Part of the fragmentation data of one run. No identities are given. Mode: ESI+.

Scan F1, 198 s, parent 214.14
83.0861 16
126.0915 100
178.1225 2
196.1332 19
214.1436 23

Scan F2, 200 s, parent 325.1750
83.0861 5
89.0602 2
103.0394 2
126.0915 53
131.0703 6
133.0862 1
136.0757 3
164.0705 49
165.0548 2
182.0811 100
183.0653 3
200.0916 5
289.1530 1
308.1494 3
325.1765 7

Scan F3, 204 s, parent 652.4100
81.0341 5
83.0497 3
87.0445 12
89.0602 96
131.0704 7
133.0860 100
175.0968 6
177.1120 40
221.1384 9
283.1753 5
309.1897 4
327.2021 3
353.2160 3
547.3315 4
591.3583 69
608.3840 4
635.3841 13
652.4124 11

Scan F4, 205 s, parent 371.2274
87.0446 4
89.0602 100
107.0707 1
131.0705 2
133.0860 94
175.0964 1
177.1121 33
178.0866 1
221.1379 5
239.1481 2
283.1747 6
327.2016 4
371.2273 41

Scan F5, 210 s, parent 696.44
87.0446 15
89.0602 100
117.0912 3
131.0703 8
133.0860 93
175.0966 6
177.1121 36
219.1225 2
221.1381 8
265.1643 3
283.1749 4
309.1905 4
327.2011 2
353.2165 3
397.2430 2
635.3848 4
679.4107 42
696.4372 37

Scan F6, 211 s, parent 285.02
92.0499 7
108.0447 12
130.0168 2
156.0114 100
285.0206 38

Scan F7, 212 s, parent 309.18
79.0549 2
83.0861 9
89.0602 1
107.0859 22
126.0915 63
133.0858 1
166.0862 19
184.0968 4
189.0580 2
249.0785 2
291.1701 100
309.1807 41

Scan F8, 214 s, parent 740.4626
87.0446 17
89.0602 100
117.0912 3
131.0703 8
133.0860 90
175.0965 6
177.1121 35
219.1225 2
221.1382 9
265.1639 3
283.1747 2
309.1909 3
353.2167 3
397.2426 2
441.2696 2
679.4104 3
723.4369 35
740.4630 38

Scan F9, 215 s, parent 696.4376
87.0445 16
89.0602 100
117.0908 3
131.0703 7
133.0859 93
175.0967 6
177.1121 36
219.1223 3
221.1382 7
265.1646 3
283.1746 3
309.1899 4
327.2007 2
353.2167 3
397.2411 3
635.3824 2
679.4103 47
696.4369 42

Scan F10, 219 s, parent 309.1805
83.0860 10
89.0601 2
107.0859 3
117.0547 3
126.0914 75
133.0859 1
166.0861 28
184.0967 14
291.1700 100
309.1808 22

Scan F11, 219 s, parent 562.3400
87.0446 100
89.0602 23
131.0703 5
133.0860 22
175.0965 2
177.1121 9
219.1226 8
221.1381 2
263.1487 2
283.1746 1
459.2776 1
545.3165 21
562.3430 20

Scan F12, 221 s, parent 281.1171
107.0495 19
133.0648 10
145.0650 3
159.0805 1
161.0597 5
175.0754 1
187.0752 15
235.1116 1
239.1066 4
253.1218 1
263.1065 13
281.1171 100

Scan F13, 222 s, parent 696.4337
79.0547 5
81.0340 8
83.0498 4
87.0445 17
89.0602 100
95.0496 4
117.0911 3
131.0703 8
131.0852 3
133.0860 95
175.0965 5
177.1121 37
221.1382 9
283.1751 6
309.1907 4
327.2021 4
679.4107 53
696.4372 47

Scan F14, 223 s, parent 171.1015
79.0548 13
81.0704 13
83.0496 4
83.0861 46
85.0654 1
87.0447 1
89.0714 4
91.0547 1
93.0703 5
97.1016 100
101.0964 2
107.0858 22
111.0807 3
117.0701 2
125.0962 33
135.0805 3

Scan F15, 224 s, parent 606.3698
83.0497 1
87.0446 100
89.0602 24
117.0913 1
131.0703 6
133.0859 25
175.0965 2
177.1120 10
219.1225 10
221.1382 2
263.1484 2
283.1761 1
589.3427 19
606.3694 25

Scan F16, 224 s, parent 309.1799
83.0860 14
89.0599 2
107.0858 3
126.0914 91
133.0859 2
138.0910 3
166.0862 71
184.0967 72
194.1420 1
291.1699 100
309.1812 22

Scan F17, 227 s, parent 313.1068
89.0603 2
107.0495 3
133.0861 1
221.0963 3
225.0911 1
249.0910 10
267.1013 26
277.0855 3
295.0963 100
313.1046 4

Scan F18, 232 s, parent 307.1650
97.0652 6
108.0446 3
122.0602 8
138.0914 14
140.1070 10
150.0549 33
152.0705 5
164.0705 15
168.0656 2
182.0810 3
202.1229 2
230.1175 6
244.1332 11
262.1434 3
272.1278 42
289.1544 100
290.1386 53
307.1650 47

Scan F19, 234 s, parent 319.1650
89.0602 7
124.0763 3
126.0915 6
133.0867 3
148.0757 58
166.0862 100
168.1022 2
188.0708 3
194.0811 44
231.1494 6
256.0963 12
259.1449 3
273.1595 59
284.0916 6
291.1696 13
301.1543 63
302.1023 17
319.1661 31

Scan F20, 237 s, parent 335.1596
89.0602 6
91.0549 2
105.0704 3
126.0916 7
133.0859 5
133.1012 14
136.0755 2
177.1125 2
215.0733 6
257.1282 53
259.1440 5
275.1380 2
285.1232 26
289.1547 3
303.1336 100
317.1484 7
318.1966 3
335.1592 8

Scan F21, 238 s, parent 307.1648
87.0446 3
97.0651 6
108.0448 3
122.0603 7
138.0913 17
140.1069 9
150.0549 31
152.0705 6
164.0704 12
182.0815 4
230.1175 5
244.1131 2
244.1335 7
262.1437 3
272.1278 32
289.1543 100
290.1397 34
307.1653 50

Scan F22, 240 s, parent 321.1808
83.0860 4
108.0810 19
126.0914 26
134.0963 2
136.0757 6
150.0913 46
168.1019 100
178.0862 55
196.0967 35
233.1647 6
258.1121 1
261.1597 6
275.1751 61
285.1592 4
293.1856 24
303.1700 92
304.1174 3
321.1805 59

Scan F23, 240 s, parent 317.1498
138.0915 1
148.0752 2
152.0705 4
174.0914 1
185.1167 2
188.1064 2
229.1333 65
243.1489 3
244.1311 1
253.1323 2
255.1490 13
257.1281 32
261.1602 3
271.1438 54
272.1279 1
289.1543 100
299.1386 78
317.1493 60

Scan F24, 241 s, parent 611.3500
79.0549 1
81.0340 2
83.0497 1
89.0602 2
180.1018 2
301.1542 7
329.1495 2
343.1649 8
344.1728 22
468.2489 70
469.2562 3
486.2589 2
593.3331 100
611.3428 54

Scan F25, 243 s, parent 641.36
79.0550 1
81.0341 3
83.0497 2
95.0495 1
105.0704 1
108.0811 1
126.0913 1
131.0855 1
150.0912 4
168.1019 12
178.0861 6
196.0968 6
275.1752 9
293.1857 6
303.1701 23
321.1807 100
484.2435 1

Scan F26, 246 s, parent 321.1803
83.0860 5
108.0810 17
126.0915 24
136.0755 6
150.0913 48
151.0967 1
168.1018 99
178.0862 58
196.0968 39
215.1277 35
233.1647 5
261.1593 7
275.1750 63
285.1584 4
293.1554 1
293.1857 25
303.1701 100
321.1806 61

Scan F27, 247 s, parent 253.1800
91.0552 12
105.0706 16
119.0861 15
123.1173 16
131.0860 17
133.1012 29
137.0967 19
157.1014 12
165.0914 7
175.1114 23
175.1488 7
179.1065 100
189.1642 16
193.1224 94
207.1741 50
217.1590 7
235.1691 74
253.1767 40

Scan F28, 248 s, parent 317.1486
83.0496 6
107.0859 2
109.1014 2
137.0959 2
152.0709 3
185.1167 3
215.1281 21
229.1334 63
243.1497 2
255.1484 13
257.1281 38
271.1437 51
271.2047 13
285.1219 5
289.1544 100
299.1386 87
299.1988 8
317.1493 66

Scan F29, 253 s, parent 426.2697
89.0602 2
125.0962 1
133.0860 2
215.1277 100
239.1487 1
259.1537 9
303.1800 8
347.2059 3
391.2323 33
409.2428 11
426.2695 2

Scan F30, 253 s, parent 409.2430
89.0603 3
97.1018 1
125.0965 2
133.0860 2
215.1278 100
239.1497 1
259.1539 11
303.1801 7
347.2061 2
391.2324 15

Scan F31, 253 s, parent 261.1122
81.0707 1
105.0702 11
113.0600 5
120.0810 1
121.0648 3
123.0806 3
131.0491 9
132.0571 3
141.0909 3
145.0648 2
149.0240 3
149.0597 100
169.0649 1
243.1011 6
261.1109 24

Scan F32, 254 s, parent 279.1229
81.0704 19
86.0970 6
95.0860 11
105.0698 3
113.0600 15
123.0807 3
124.0837 3
131.0492 7
137.1322 11
141.0905 7
142.0942 16
149.0233 60
149.0597 79
167.0338 7
201.1118 3
202.1158 12
261.1116 21
279.1224 100

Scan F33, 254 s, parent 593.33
83.0495 1
89.0603 1
133.0862 1
271.1425 1
285.1585 1
301.1549 1
325.1531 1
343.1649 14
344.1728 41
468.2487 10
469.2568 8
593.3329 100

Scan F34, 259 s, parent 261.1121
103.0548 1
105.0702 10
113.0599 6
121.0651 3
123.0806 1
131.0491 9
132.0570 4
141.0915 2
145.0648 1
149.0239 4
149.0597 100
169.0646 1
243.1014 5
261.1104 24

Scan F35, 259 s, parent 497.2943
89.0602 11
97.1016 2
125.0964 2
133.0860 9
177.1123 2
189.1121 1
197.1168 1
215.1277 100
241.1424 1
259.1538 16
303.1799 15
347.2064 6
391.2327 4
435.2586 2
479.2850 14
497.3007 1

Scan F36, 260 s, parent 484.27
87.0445 1
89.0602 5
103.0392 3
133.0861 4
177.1123 2
185.1171 11
215.1277 100
259.1540 6
297.1534 2
303.1797 6
347.2070 5
359.1599 5
391.2321 13
403.2319 2
421.2429 15
449.2340 3
467.2432 2
484.2757 6

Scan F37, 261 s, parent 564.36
80.0550 4
87.0446 11
89.0602 100
102.0681 7
117.0910 3
131.0703 5
133.0860 96
155.0985 2
175.0962 5
177.1121 46
199.1243 4
221.1385 11
265.1641 2
283.1740 6
327.1987 3
459.2820 2
503.3046 4
547.3320 65

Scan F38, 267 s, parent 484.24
87.0445 1
89.0602 4
115.0755 1
126.0917 3
133.0859 2
177.1122 1
180.1015 1
185.1163 1
215.1272 4
331.1651 12
341.1508 1
359.1599 100
456.2491 2
484.2442 29

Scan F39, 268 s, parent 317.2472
81.0340 15
81.0704 8
83.0861 4
93.0700 4
95.0494 10
95.0858 4
99.0807 12
105.0702 7
109.1014 11
133.1010 10
185.1322 6
193.1223 33
203.1428 37
289.1545 4
299.1382 16
299.1991 7
299.2358 17
317.2469 100

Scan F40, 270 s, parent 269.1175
81.0702 2
91.0546 3
95.0495 2
105.0702 3
107.0493 2
107.0860 4
119.0855 2
121.0650 4
121.1010 1
131.0856 9
145.1011 2
149.0961 11
159.1163 2
175.0754 34
187.1480 2
227.1067 1
251.1065 34
269.1167 100

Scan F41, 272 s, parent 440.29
89.0603 6
117.0548 4
128.0700 1
133.0862 5
161.1323 5
177.1114 2
185.1167 1
215.1264 1
229.1433 100
239.1489 2
243.1049 5
273.1696 8
303.1250 1
317.1952 6
361.2215 3
405.2480 29
423.2587 11

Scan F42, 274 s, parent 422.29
85.0653 3
89.0601 4
125.0961 3
133.0860 3
145.1008 5
173.1175 4
189.1123 3
195.1381 3
215.1278 15
323.2368 40
333.2206 6
341.2478 9
351.2316 17
361.2025 3
369.2421 40
387.2529 100
405.2684 52
422.2962 8

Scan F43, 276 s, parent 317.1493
134.0604 2
152.0703 4
188.1073 2
229.1334 60
243.1496 3
255.1488 12
257.1283 34
261.1599 2
271.1439 49
289.1545 100
299.1388 80
299.2328 1
317.1492 60

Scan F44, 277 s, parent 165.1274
79.0549 8
81.0705 22
91.0546 13
93.0703 28
95.0861 20
105.0702 67
107.0859 99
109.0649 11
109.1014 8
119.0857 23
121.1014 36
123.0807 8
123.1168 10
137.0962 6
141.9786 9
147.0807 3
147.1168 86
165.1274 100

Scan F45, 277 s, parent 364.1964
79.0548 1
93.0701 2
105.0702 3
107.0859 32
121.1015 10
131.0856 4
149.0961 45
167.1066 38
185.1168 2
227.1276 100
287.1485 8
293.2105 2
311.2216 2
329.1961 3

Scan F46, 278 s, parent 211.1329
81.0704 9
93.0703 6
95.0861 6
105.0703 33
107.0859 29
109.1015 2
119.0855 5
121.1015 8
123.1170 6
137.0959 4
137.1324 5
147.1168 60
151.1116 4
165.0544 3
165.1274 100
175.1119 7
193.1222 13
211.1321 8

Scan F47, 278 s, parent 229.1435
81.0703 11
93.0706 2
95.0861 3
105.0702 13
107.0859 13
109.1014 11
115.0396 5
121.1013 5
123.1169 10
137.1321 11
147.1168 51
165.1273 100
173.1177 2
175.1112 8
183.1377 25
193.1227 18
211.1327 6
229.1429 69

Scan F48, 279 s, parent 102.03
79.0185 100
84.0449 3
88.0237 62
91.0014 1
97.0080 1
97.0289 3

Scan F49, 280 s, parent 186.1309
75.0266 10
77.0060 5
79.0216 20
81.0006 2
83.0861 2
84.0814 1
93.0371 23
95.0163 14
96.9955 1
107.0525 8
121.0681 2
126.0556 2
127.0937 3
138.0556 1
145.1040 18
163.1148 100
181.1255 7
186.1299 2

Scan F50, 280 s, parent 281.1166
105.0700 1
107.0495 6
133.0649 100
149.0600 12
221.1541 1
235.1114 1
245.0961 7
263.0790 1
263.1065 34
263.1647 4
281.1166 85

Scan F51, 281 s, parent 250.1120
137.0596 1
182.0495 70
194.0495 14
250.1119 100

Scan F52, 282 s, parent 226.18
81.0705 10
83.0861 6
93.0703 3
95.0861 9
97.1015 6
107.0857 5
111.0807 3
121.1012 7
124.1121 3
163.1481 19
173.1325 6
180.1746 46
181.1590 10
190.1593 4
198.1851 10
208.0585 11
208.1694 5
226.1800 100

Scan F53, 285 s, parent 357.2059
109.1015 6
121.0649 29
131.0856 8
135.0804 19
147.0804 21
159.1166 5
173.0960 9
177.1272 11
203.1429 12
225.1271 6
241.1219 5
253.1584 7
265.1584 40
293.1895 26
311.2001 21
321.1843 5
339.1952 100
357.2061 6

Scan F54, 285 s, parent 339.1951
109.1015 18
121.0650 92
131.0856 18
135.0804 43
147.0804 53
159.1167 12
161.0959 12
171.0805 14
173.0961 24
177.1272 25
203.1429 19
225.1272 18
241.1221 12
253.1585 15
265.1584 70
293.1896 54
311.1999 30
339.1958 100

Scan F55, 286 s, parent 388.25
81.0705 1
87.0445 2
89.0602 73
126.0913 1
128.0832 12
131.0701 1
133.0859 68
171.1377 10
177.1120 30
221.1382 4
229.1434 8
239.1477 2
283.1748 4
327.2013 5
352.2354 2
370.2458 3
371.2274 100
388.2546 12

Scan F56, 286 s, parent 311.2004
109.1015 7
121.0650 15
123.1168 5
133.1011 5
135.0805 16
137.0961 9
147.0804 16
151.1118 6
159.1170 6
173.0959 8
177.1273 10
185.0264 4
203.1430 10
241.1225 5
253.1584 7
267.1747 5
293.1889 30
311.2000 100

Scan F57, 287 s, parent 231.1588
81.0707 4
83.0860 12
86.0969 2
93.0704 8
95.0860 7
97.0652 7
107.0860 8
109.1015 4
111.0808 8
115.0756 3
121.1016 4
129.0913 7
149.1324 77
167.1430 100
185.1532 54
199.0970 3
208.1019 4
213.1281 3

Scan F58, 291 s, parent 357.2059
109.1013 5
121.0650 27
131.0854 8
135.0804 18
147.0803 18
159.0803 5
161.0957 5
173.0959 8
177.1272 10
203.1430 9
225.1270 6
253.1587 6
265.1584 39
293.1896 31
311.2002 27
321.1865 7
339.1952 100
357.2055 25

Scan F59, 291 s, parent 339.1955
95.0858 13
109.1017 19
121.0650 100
131.0857 22
133.1013 16
135.0805 48
147.0803 59
159.1170 16
171.0805 14
173.0962 31
177.1271 28
203.1433 28
225.1277 21
253.1585 17
265.1587 84
293.1898 71
311.2002 35
339.1988 100

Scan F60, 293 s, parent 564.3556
87.0446 11
89.0602 100
131.0705 3
133.0860 97
175.0962 3
177.0909 7
177.1122 35
221.1386 7
265.1635 2
283.1744 6
307.1911 3
309.1894 2
327.2025 2
367.2112 3
415.2511 2
427.2341 3
503.3070 3
547.3317 62

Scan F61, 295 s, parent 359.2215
97.0652 8
109.0651 10
109.1015 3
119.0857 1
159.1169 2
171.1166 2
173.1322 1
233.1535 2
255.1744 2
267.1742 4
271.2052 1
277.1945 2
285.1848 3
295.2054 16
313.2159 42
323.1998 2
341.2108 13
359.2215 100

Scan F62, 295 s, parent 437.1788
89.0604 2
91.0545 1
109.1016 1
119.0858 3
120.0889 2
126.0919 1
130.0166 1
131.0853 1
133.0864 2
133.1014 1
175.1117 7
180.1468 1
199.1327 1
235.1327 25
300.1888 2
317.1360 17
377.1568 64
437.1773 100

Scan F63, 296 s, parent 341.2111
109.0649 5
119.0857 8
133.1011 7
143.0851 3
145.1011 4
171.1166 14
173.1326 3
237.1641 4
253.1953 6
255.1739 4
257.1901 4
267.1740 16
271.2054 8
277.1944 7
295.2053 54
313.2158 100
323.2012 4
341.2131 13

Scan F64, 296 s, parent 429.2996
81.0706 15
89.0606 9
93.0707 5
95.0863 12
107.0864 8
109.1015 21
119.0860 4
127.1121 7
245.1536 21
255.1755 13
271.1699 20
273.1850 21
285.1853 14
355.2263 5
375.2682 11
393.2792 46
411.2897 100
429.3036 60

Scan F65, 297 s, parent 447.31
81.0706 10
89.0602 9
95.0861 8
109.1014 18
157.1223 9
245.1548 11
251.1794 8
255.1749 10
267.1743 7
271.1695 20
273.1843 18
285.1847 15
355.2264 7
375.2687 14
393.2784 42
411.2892 94
429.2996 90
447.3089 100

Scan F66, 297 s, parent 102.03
79.0185 100
84.0454 1
85.0292 1
88.0237 61
97.0291 4

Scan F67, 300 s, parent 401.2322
89.0603 6
109.0653 16
133.0860 4
137.0597 7
145.1014 7
161.1325 5
185.1327 8
307.1693 4
314.2188 5
319.2031 8
337.2159 100
347.1995 13
355.2282 5
359.2207 5
360.2250 44
365.2105 53
383.2215 73
401.2320 19

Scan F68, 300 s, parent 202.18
156.1748 8
174.1852 100
184.1696 38
202.1801 92

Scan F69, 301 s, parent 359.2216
97.0653 7
109.0651 9
109.1017 2
159.1169 1
171.1169 2
189.1286 1
205.1589 1
233.1539 1
255.1744 1
267.1736 3
271.2052 1
277.1944 2
285.1841 3
295.2054 15
313.2158 41
323.2009 1
341.2112 12
359.2215 100

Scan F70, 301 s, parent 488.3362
89.0594 2
133.0849 2
143.1056 1
161.1312 2
271.2054 12
381.2785 12
399.2883 1
410.3047 12
413.2681 1
428.3156 66
470.3277 7
488.3372 100

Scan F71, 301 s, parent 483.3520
87.0445 2
89.0604 11
99.0808 3
101.0965 2
115.0757 10
117.0912 100
133.0860 8
143.1066 3
175.1329 46
233.1743 21
251.1843 2
291.2165 5
412.2928 6
430.3029 3
443.2609 5
447.3477 2
465.2986 2
483.3555 12

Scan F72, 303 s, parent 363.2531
119.0860 3
121.1014 3
133.0865 2
133.1012 4
147.1166 3
149.1324 3
159.1171 3
173.1323 4
253.1954 11
255.2096 4
271.2050 4
281.2260 21
299.2365 46
309.2213 3
317.2474 43
327.2316 67
345.2423 100
363.2529 68

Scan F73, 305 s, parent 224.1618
95.0165 5
113.9640 7
133.0679 28
137.9641 4
141.9582 10
153.9592 3
155.9747 53
156.9824 30
159.9692 17
165.0554 4
174.9932 15
177.9562 29
182.9612 5
200.9723 100
201.1305 28
210.1132 4
224.1622 68

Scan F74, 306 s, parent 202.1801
156.1746 5
174.1852 100
184.1695 36
202.1801 44

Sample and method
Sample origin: Homo sapiens
Acquired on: Q Exactive
Study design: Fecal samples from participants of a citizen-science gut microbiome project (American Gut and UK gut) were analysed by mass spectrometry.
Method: Q Exactive
Material: feces
Data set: AMG SeedGrant
